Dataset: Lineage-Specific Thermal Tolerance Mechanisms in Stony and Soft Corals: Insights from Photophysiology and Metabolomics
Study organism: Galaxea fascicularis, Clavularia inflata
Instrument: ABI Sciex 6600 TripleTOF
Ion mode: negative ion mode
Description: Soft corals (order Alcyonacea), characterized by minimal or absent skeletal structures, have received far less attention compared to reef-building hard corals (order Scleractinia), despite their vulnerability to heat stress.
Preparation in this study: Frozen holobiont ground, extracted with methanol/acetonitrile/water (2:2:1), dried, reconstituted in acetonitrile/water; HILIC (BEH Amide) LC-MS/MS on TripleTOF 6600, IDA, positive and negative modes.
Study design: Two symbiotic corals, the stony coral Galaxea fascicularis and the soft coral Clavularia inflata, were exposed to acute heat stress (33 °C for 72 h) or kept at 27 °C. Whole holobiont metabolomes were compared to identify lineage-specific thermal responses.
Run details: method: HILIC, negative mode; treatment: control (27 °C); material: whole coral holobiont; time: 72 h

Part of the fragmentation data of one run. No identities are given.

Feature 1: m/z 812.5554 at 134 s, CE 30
Big peaks (33-100%)	738.519, 752.557, 812.564
Mid-size peaks (8-33%)	738.495, 749.516, 751.545
Small peaks (0-8%)	303.232, 327.229, 749.542, 750.539

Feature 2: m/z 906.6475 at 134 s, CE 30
Big peaks (33-100%)	832.572, 832.609, 856.570
Mid-size peaks (8-33%)	327.230, 804.575, 811.525, 828.589, 832.494, 856.540, 906.661

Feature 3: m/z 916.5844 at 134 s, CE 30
Big peaks (33-100%)	724.514, 856.556
Mid-size peaks (8-33%)	303.234, 327.224, 722.476, 722.519, 723.514, 725.502, 842.563, 856.583

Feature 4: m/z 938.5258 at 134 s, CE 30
Big peaks (33-100%)	749.534, 864.555, 864.607, 864.665, 876.557
Mid-size peaks (8-33%)	722.521, 746.516, 752.543, 780.613, 864.638

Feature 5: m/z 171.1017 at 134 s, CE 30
Big peaks (33-100%)	99.081

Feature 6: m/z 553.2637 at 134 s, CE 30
Big peaks (33-100%)	553.270

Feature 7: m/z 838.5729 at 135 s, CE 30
Big peaks (33-100%)	764.525
Mid-size peaks (8-33%)	778.570, 838.575
Small peaks (0-8%)	255.226, 301.216, 777.575

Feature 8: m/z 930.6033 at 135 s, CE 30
Big peaks (33-100%)	856.576
Mid-size peaks (8-33%)	327.232, 930.615
Small peaks (0-8%)	750.527, 750.555, 811.509

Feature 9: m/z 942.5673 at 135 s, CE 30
Big peaks (33-100%)	750.542
Small peaks (0-8%)	722.532, 751.536, 856.555, 868.646

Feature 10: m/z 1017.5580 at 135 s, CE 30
Big peaks (33-100%)	655.334, 681.351, 957.559
Mid-size peaks (8-33%)	301.217, 379.129, 397.130, 673.331, 699.342, 699.373
Small peaks (0-8%)	673.352

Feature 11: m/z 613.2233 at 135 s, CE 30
Big peaks (33-100%)	613.223
Mid-size peaks (8-33%)	537.210

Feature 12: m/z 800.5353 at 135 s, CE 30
Big peaks (33-100%)	726.541, 750.540
Mid-size peaks (8-33%)	800.536
Small peaks (0-8%)	301.211, 301.225, 724.538, 750.608

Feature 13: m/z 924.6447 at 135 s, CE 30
Big peaks (33-100%)	750.538, 850.621, 850.650
Mid-size peaks (8-33%)	748.526, 748.555, 924.640
Small peaks (0-8%)	129.054, 301.220, 331.257, 722.495

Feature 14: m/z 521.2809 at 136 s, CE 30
Big peaks (33-100%)	293.247, 521.279
Mid-size peaks (8-33%)	152.994, 339.068

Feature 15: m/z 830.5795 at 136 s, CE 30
Big peaks (33-100%)	752.556, 756.582, 780.585
Mid-size peaks (8-33%)	303.230, 709.512, 753.564, 768.582, 778.572
Small peaks (0-8%)	748.521, 826.601

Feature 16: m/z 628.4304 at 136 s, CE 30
Big peaks (33-100%)	403.267, 436.294
Mid-size peaks (8-33%)	267.272, 267.284

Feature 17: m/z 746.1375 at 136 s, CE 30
Big peaks (33-100%)	301.216
Mid-size peaks (8-33%)	327.229, 462.296
Small peaks (0-8%)	257.223, 283.243, 303.231, 444.289, 744.127

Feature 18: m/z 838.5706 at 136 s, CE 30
Big peaks (33-100%)	764.527
Mid-size peaks (8-33%)	778.565, 838.574
Small peaks (0-8%)	301.216, 777.545, 778.598, 779.509

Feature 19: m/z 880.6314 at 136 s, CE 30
Big peaks (33-100%)	806.605
Mid-size peaks (8-33%)	880.628
Small peaks (0-8%)	806.676

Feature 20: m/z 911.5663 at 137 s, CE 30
Big peaks (33-100%)	720.497, 722.513
Mid-size peaks (8-33%)	303.228, 379.119, 722.481, 750.521, 751.538, 837.659
Small peaks (0-8%)	722.563, 911.572

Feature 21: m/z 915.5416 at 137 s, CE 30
Big peaks (33-100%)	723.512
Mid-size peaks (8-33%)	722.510, 724.522
Small peaks (0-8%)	303.224, 750.553

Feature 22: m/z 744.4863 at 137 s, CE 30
Big peaks (33-100%)	736.549, 744.490
Mid-size peaks (8-33%)	301.220, 736.492
Small peaks (0-8%)	301.208, 303.220, 303.245, 325.199, 736.522

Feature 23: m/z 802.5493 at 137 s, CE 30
Big peaks (33-100%)	752.558
Mid-size peaks (8-33%)	728.554, 728.575, 746.513, 750.547, 784.556, 802.560
Small peaks (0-8%)	303.233, 720.484, 743.517

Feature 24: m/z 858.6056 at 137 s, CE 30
Big peaks (33-100%)	784.573
Mid-size peaks (8-33%)	327.232, 780.579, 780.605, 858.608
Small peaks (0-8%)	739.504, 781.592, 796.615, 808.613, 854.633

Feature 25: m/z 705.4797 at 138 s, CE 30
Big peaks (33-100%)	705.489
Mid-size peaks (8-33%)	301.223

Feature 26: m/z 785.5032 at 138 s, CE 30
Big peaks (33-100%)	722.515
Mid-size peaks (8-33%)	303.233
Small peaks (0-8%)	436.285

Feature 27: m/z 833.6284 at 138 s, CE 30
Big peaks (33-100%)	721.488, 751.537, 759.565, 759.603, 781.596, 783.604, 801.545
Mid-size peaks (8-33%)	302.224, 721.516, 723.521

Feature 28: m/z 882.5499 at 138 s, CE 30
Big peaks (33-100%)	808.621
Mid-size peaks (8-33%)	722.512
Small peaks (0-8%)	776.557

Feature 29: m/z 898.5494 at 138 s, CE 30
Big peaks (33-100%)	824.621
Mid-size peaks (8-33%)	720.477, 722.517, 724.500, 724.523, 751.511, 777.537, 808.612, 836.595, 836.631

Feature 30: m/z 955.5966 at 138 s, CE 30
Big peaks (33-100%)	722.507
Mid-size peaks (8-33%)	301.216, 397.123, 699.359, 723.516, 781.604
Small peaks (0-8%)	273.179, 303.225, 722.554, 751.534
